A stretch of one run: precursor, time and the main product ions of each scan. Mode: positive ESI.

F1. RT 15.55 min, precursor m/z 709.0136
#1 mz:607.3421 int:26
#2 mz:608.3470 int:17
#3 mz:609.2830 int:4
#4 mz:663.4115 int:100
#5 mz:664.3856 int:33

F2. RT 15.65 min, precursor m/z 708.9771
#1 mz:607.3506 int:28
#2 mz:608.3251 int:24
#3 mz:609.3182 int:6
#4 mz:663.3917 int:100
#5 mz:664.3761 int:38
#6 mz:665.3713 int:5

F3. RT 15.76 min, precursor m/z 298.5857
#1 mz:155.1775 int:38
#2 mz:174.9026 int:29
#3 mz:177.0531 int:100
#4 mz:185.2382 int:23
#5 mz:186.1481 int:36
#6 mz:186.8373 int:31
#7 mz:196.1779 int:24
#8 mz:239.0220 int:78
#9 mz:242.1779 int:22
#10 mz:243.0222 int:23
#11 mz:246.2406 int:22
#12 mz:253.0772 int:58
#13 mz:253.2125 int:46
#14 mz:254.1384 int:55
#15 mz:255.2408 int:43
#16 mz:279.1661 int:70
#17 mz:279.3045 int:47
#18 mz:281.0490 int:59

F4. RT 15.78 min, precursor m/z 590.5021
#1 mz:227.2883 int:5
#2 mz:255.2282 int:100
#3 mz:256.2596 int:14
#4 mz:283.3036 int:32
#5 mz:284.2369 int:6
#6 mz:291.1136 int:5
#7 mz:297.2893 int:6
#8 mz:571.2807 int:5
#9 mz:571.5195 int:6
#10 mz:573.3022 int:23
#11 mz:574.2742 int:5
#12 mz:575.0980 int:18
#13 mz:588.3452 int:4

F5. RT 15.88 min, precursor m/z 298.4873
#1 mz:133.1134 int:22
#2 mz:161.0840 int:36
#3 mz:187.2125 int:20
#4 mz:197.0522 int:23
#5 mz:219.1470 int:100
#6 mz:230.0203 int:24
#7 mz:236.1781 int:75
#8 mz:239.1210 int:80
#9 mz:239.9909 int:67
#10 mz:250.2717 int:74
#11 mz:250.9361 int:52
#12 mz:253.1488 int:60
#13 mz:254.1780 int:68
#14 mz:256.2401 int:29
#15 mz:280.0843 int:58
#16 mz:281.2738 int:92
#17 mz:282.0840 int:80
#18 mz:291.7699 int:17

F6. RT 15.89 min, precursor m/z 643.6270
#1 mz:233.1149 int:48
#2 mz:281.2827 int:13
#3 mz:291.0848 int:22
#4 mz:309.3163 int:100
#5 mz:377.3324 int:13
#6 mz:407.0935 int:18
#7 mz:459.2074 int:15
#8 mz:465.2635 int:20
#9 mz:466.2308 int:17
#10 mz:483.2794 int:13
#11 mz:505.2774 int:17
#12 mz:540.2677 int:14
#13 mz:616.3421 int:15
#14 mz:624.3240 int:15
#15 mz:625.3341 int:27
#16 mz:627.2188 int:23
#17 mz:627.5681 int:14
#18 mz:632.2973 int:20

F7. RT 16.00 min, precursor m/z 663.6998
#1 mz:495.2633 int:24
#2 mz:496.2866 int:15
#3 mz:551.2964 int:84
#4 mz:552.2961 int:31
#5 mz:607.2930 int:100
#6 mz:608.3029 int:24

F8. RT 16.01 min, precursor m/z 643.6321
#1 mz:233.1701 int:27
#2 mz:283.1711 int:15
#3 mz:309.2693 int:100
#4 mz:310.2727 int:10
#5 mz:357.4276 int:12
#6 mz:407.1108 int:12
#7 mz:425.0183 int:15
#8 mz:446.0326 int:10
#9 mz:459.2463 int:11
#10 mz:483.3036 int:10
#11 mz:505.2567 int:9
#12 mz:510.8149 int:9
#13 mz:599.2208 int:11
#14 mz:621.3248 int:11
#15 mz:625.3745 int:22
#16 mz:626.4067 int:13
#17 mz:627.2785 int:12
#18 mz:631.5685 int:13

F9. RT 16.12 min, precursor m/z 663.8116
#1 mz:495.2497 int:21
#2 mz:496.2545 int:16
#3 mz:551.3316 int:79
#4 mz:552.2895 int:33
#5 mz:607.3302 int:100
#6 mz:608.3031 int:31

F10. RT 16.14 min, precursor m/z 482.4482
#1 mz:283.1440 int:47
#2 mz:284.1522 int:8
#3 mz:463.4099 int:4
#4 mz:465.3226 int:100
#5 mz:466.3258 int:23

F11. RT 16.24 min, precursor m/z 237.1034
#1 mz:118.0205 int:100
#2 mz:149.9738 int:9
#3 mz:177.0378 int:10
#4 mz:195.0497 int:20

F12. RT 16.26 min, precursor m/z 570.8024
#1 mz:177.1196 int:8
#2 mz:221.0994 int:8
#3 mz:265.1126 int:5
#4 mz:271.1204 int:5
#5 mz:281.2812 int:27
#6 mz:283.1673 int:10
#7 mz:309.2252 int:32
#8 mz:315.1738 int:7
#9 mz:327.1338 int:8
#10 mz:353.0901 int:5
#11 mz:371.1556 int:95
#12 mz:372.2267 int:19
#13 mz:551.5612 int:4
#14 mz:552.4453 int:9
#15 mz:552.8806 int:5
#16 mz:553.3334 int:100
#17 mz:554.3301 int:31
#18 mz:555.2932 int:25

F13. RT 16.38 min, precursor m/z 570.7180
#1 mz:177.1144 int:7
#2 mz:221.1063 int:7
#3 mz:281.2374 int:14
#4 mz:283.2544 int:6
#5 mz:309.2360 int:15
#6 mz:315.2150 int:4
#7 mz:327.1927 int:7
#8 mz:371.1985 int:100
#9 mz:372.2284 int:17
#10 mz:552.4329 int:5
#11 mz:552.8350 int:5
#12 mz:553.3405 int:82
#13 mz:554.3315 int:26
#14 mz:555.3143 int:7
#15 mz:561.6776 int:5

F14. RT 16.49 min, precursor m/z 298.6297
#1 mz:117.1146 int:16
#2 mz:130.0818 int:9
#3 mz:133.1311 int:74
#4 mz:160.9861 int:6
#5 mz:180.1763 int:13
#6 mz:185.8965 int:13
#7 mz:195.1618 int:100
#8 mz:215.2096 int:22
#9 mz:219.0579 int:79
#10 mz:238.9903 int:24
#11 mz:242.0482 int:5
#12 mz:250.9233 int:6
#13 mz:252.8645 int:10
#14 mz:256.2089 int:11
#15 mz:263.0234 int:33
#16 mz:268.3075 int:59
#17 mz:279.0904 int:75

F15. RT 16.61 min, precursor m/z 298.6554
#1 mz:123.1302 int:69
#2 mz:130.9596 int:14
#3 mz:137.0657 int:36
#4 mz:143.1145 int:11
#5 mz:176.9610 int:17
#6 mz:185.0846 int:23
#7 mz:195.1156 int:21
#8 mz:208.1152 int:15
#9 mz:211.9587 int:18
#10 mz:219.2719 int:28
#11 mz:226.1155 int:37
#12 mz:241.0826 int:12
#13 mz:253.0226 int:44
#14 mz:253.2207 int:15
#15 mz:254.2095 int:26
#16 mz:268.3322 int:13
#17 mz:279.1291 int:100
#18 mz:279.3114 int:37

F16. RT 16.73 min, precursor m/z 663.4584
#1 mz:495.2751 int:26
#2 mz:496.2716 int:15
#3 mz:551.2964 int:90
#4 mz:552.3091 int:25
#5 mz:607.3478 int:100
#6 mz:608.3468 int:32

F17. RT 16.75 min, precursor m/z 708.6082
#1 mz:251.2043 int:5
#2 mz:375.2153 int:4
#3 mz:377.3326 int:100
#4 mz:378.3478 int:20
#5 mz:393.3396 int:27
#6 mz:394.3055 int:10
#7 mz:411.3332 int:6
#8 mz:607.3015 int:15
#9 mz:608.3083 int:7
#10 mz:663.3842 int:44
#11 mz:664.3441 int:12

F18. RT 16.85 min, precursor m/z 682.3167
#1 mz:233.1206 int:67
#2 mz:291.0446 int:56
#3 mz:299.6911 int:34
#4 mz:355.1230 int:62
#5 mz:367.2521 int:55
#6 mz:412.2158 int:42
#7 mz:441.2772 int:46
#8 mz:474.0754 int:33
#9 mz:505.2122 int:36
#10 mz:523.2253 int:39
#11 mz:599.3037 int:53
#12 mz:614.2976 int:36
#13 mz:616.3776 int:36
#14 mz:618.7731 int:41
#15 mz:656.5654 int:46
#16 mz:669.8842 int:50
#17 mz:670.1584 int:100
#18 mz:670.5507 int:43

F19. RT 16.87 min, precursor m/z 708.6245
#1 mz:251.2438 int:6
#2 mz:311.3822 int:4
#3 mz:377.3495 int:100
#4 mz:378.3585 int:25
#5 mz:393.3336 int:23
#6 mz:394.2470 int:6
#7 mz:411.3624 int:5
#8 mz:587.3555 int:5
#9 mz:607.3246 int:11
#10 mz:608.2430 int:6
#11 mz:663.4003 int:45
#12 mz:664.4289 int:21
#13 mz:691.4993 int:5

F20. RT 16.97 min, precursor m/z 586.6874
#1 mz:474.3267 int:65
#2 mz:475.3300 int:28
#3 mz:476.3089 int:5
#4 mz:530.3577 int:100
#5 mz:531.3230 int:29

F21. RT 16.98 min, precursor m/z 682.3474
#1 mz:233.1458 int:55
#2 mz:291.0716 int:91
#3 mz:309.2642 int:56
#4 mz:367.2099 int:74
#5 mz:407.2418 int:82
#6 mz:453.7703 int:64
#7 mz:490.8969 int:74
#8 mz:522.8841 int:54
#9 mz:523.1958 int:61
#10 mz:556.2871 int:71
#11 mz:600.3418 int:70
#12 mz:618.3037 int:52
#13 mz:663.4825 int:59
#14 mz:669.8793 int:90
#15 mz:670.5778 int:100
#16 mz:674.3589 int:73
#17 mz:679.4449 int:57
#18 mz:680.2748 int:60

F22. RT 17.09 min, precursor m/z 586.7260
#1 mz:255.1769 int:5
#2 mz:281.2559 int:10
#3 mz:282.1772 int:7
#4 mz:283.2467 int:18
#5 mz:372.2007 int:6
#6 mz:474.3031 int:78
#7 mz:475.3596 int:28
#8 mz:476.3090 int:6
#9 mz:530.3550 int:100
#10 mz:531.3241 int:25
#11 mz:532.3650 int:7
#12 mz:568.3530 int:8
#13 mz:569.2859 int:11

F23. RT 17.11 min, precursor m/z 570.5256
#1 mz:221.0711 int:4
#2 mz:283.1106 int:7
#3 mz:327.1086 int:5
#4 mz:371.1878 int:100
#5 mz:372.2114 int:16
#6 mz:509.3418 int:6
#7 mz:551.4058 int:4
#8 mz:552.4749 int:8
#9 mz:553.3589 int:71
#10 mz:554.3364 int:22
#11 mz:555.3874 int:6

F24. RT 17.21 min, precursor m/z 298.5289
#1 mz:113.1092 int:26
#2 mz:114.0846 int:71
#3 mz:123.0647 int:19
#4 mz:179.0253 int:23
#5 mz:201.0845 int:33
#6 mz:220.0531 int:51
#7 mz:238.0215 int:22
#8 mz:253.0858 int:17
#9 mz:254.2734 int:91
#10 mz:257.2090 int:36
#11 mz:261.0227 int:29
#12 mz:262.8072 int:100
#13 mz:263.0356 int:52
#14 mz:270.2413 int:17
#15 mz:279.3196 int:69
#16 mz:280.2092 int:42
#17 mz:281.0115 int:26
#18 mz:283.1788 int:33

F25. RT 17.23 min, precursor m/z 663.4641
#1 mz:495.2532 int:29
#2 mz:496.2431 int:14
#3 mz:543.3411 int:5
#4 mz:544.4440 int:4
#5 mz:551.2827 int:92
#6 mz:552.2806 int:33
#7 mz:607.3434 int:100
#8 mz:608.3425 int:30

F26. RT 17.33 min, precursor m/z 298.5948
#1 mz:121.0530 int:46
#2 mz:133.1562 int:58
#3 mz:160.9281 int:29
#4 mz:169.0844 int:40
#5 mz:174.1473 int:22
#6 mz:182.9973 int:26
#7 mz:199.1392 int:37
#8 mz:217.0535 int:19
#9 mz:221.1159 int:49
#10 mz:237.0215 int:22
#11 mz:242.0110 int:82
#12 mz:244.1151 int:41
#13 mz:251.2409 int:26
#14 mz:253.1780 int:27
#15 mz:263.1116 int:100
#16 mz:279.1161 int:47
#17 mz:280.1812 int:58
#18 mz:281.0856 int:25

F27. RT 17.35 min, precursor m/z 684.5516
#1 mz:268.9432 int:4
#2 mz:324.9601 int:5
#3 mz:355.0363 int:22
#4 mz:356.0532 int:8
#5 mz:358.9630 int:5
#6 mz:359.8927 int:4
#7 mz:374.9548 int:4
#8 mz:429.0219 int:100
#9 mz:430.0085 int:30
#10 mz:431.0051 int:10

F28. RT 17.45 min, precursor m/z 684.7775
#1 mz:268.9985 int:8
#2 mz:284.9742 int:4
#3 mz:355.0446 int:23
#4 mz:356.0374 int:6
#5 mz:358.9768 int:8
#6 mz:429.0558 int:100
#7 mz:430.0260 int:28
#8 mz:430.9975 int:17

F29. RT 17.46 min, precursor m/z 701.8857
#1 mz:233.0980 int:100
#2 mz:291.1658 int:33
#3 mz:309.2501 int:39
#4 mz:367.1355 int:40
#5 mz:371.0736 int:32
#6 mz:423.3291 int:32
#7 mz:425.2432 int:60
#8 mz:429.0237 int:34
#9 mz:444.6953 int:48
#10 mz:502.7153 int:42
#11 mz:503.1762 int:43
#12 mz:511.8350 int:30
#13 mz:532.3927 int:32
#14 mz:563.2325 int:29
#15 mz:599.3093 int:46
#16 mz:674.4452 int:45
#17 mz:685.3802 int:67
#18 mz:689.4637 int:39

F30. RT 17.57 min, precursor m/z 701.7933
#1 mz:233.1180 int:80
#2 mz:315.6623 int:37
#3 mz:328.0314 int:43
#4 mz:425.2953 int:55
#5 mz:444.0852 int:48
#6 mz:457.2666 int:61
#7 mz:483.0674 int:36
#8 mz:503.3155 int:58
#9 mz:522.8667 int:37
#10 mz:561.3549 int:48
#11 mz:563.3676 int:43
#12 mz:616.3821 int:100
#13 mz:674.3975 int:59
#14 mz:683.2227 int:36
#15 mz:685.2531 int:76
#16 mz:686.8970 int:41
#17 mz:689.0939 int:50
#18 mz:689.8221 int:86

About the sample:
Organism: Fungi
Instrument: amaZon X
Preparation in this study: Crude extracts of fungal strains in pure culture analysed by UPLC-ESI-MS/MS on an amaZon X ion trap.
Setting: root endosphere isolate
Material: crude extract of pure fungal culture
Method: UPLC-ESI-MS/MS, amaZon X
Title: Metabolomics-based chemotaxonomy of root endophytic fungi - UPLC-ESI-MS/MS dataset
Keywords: Endophytes, Fungi
MassIVE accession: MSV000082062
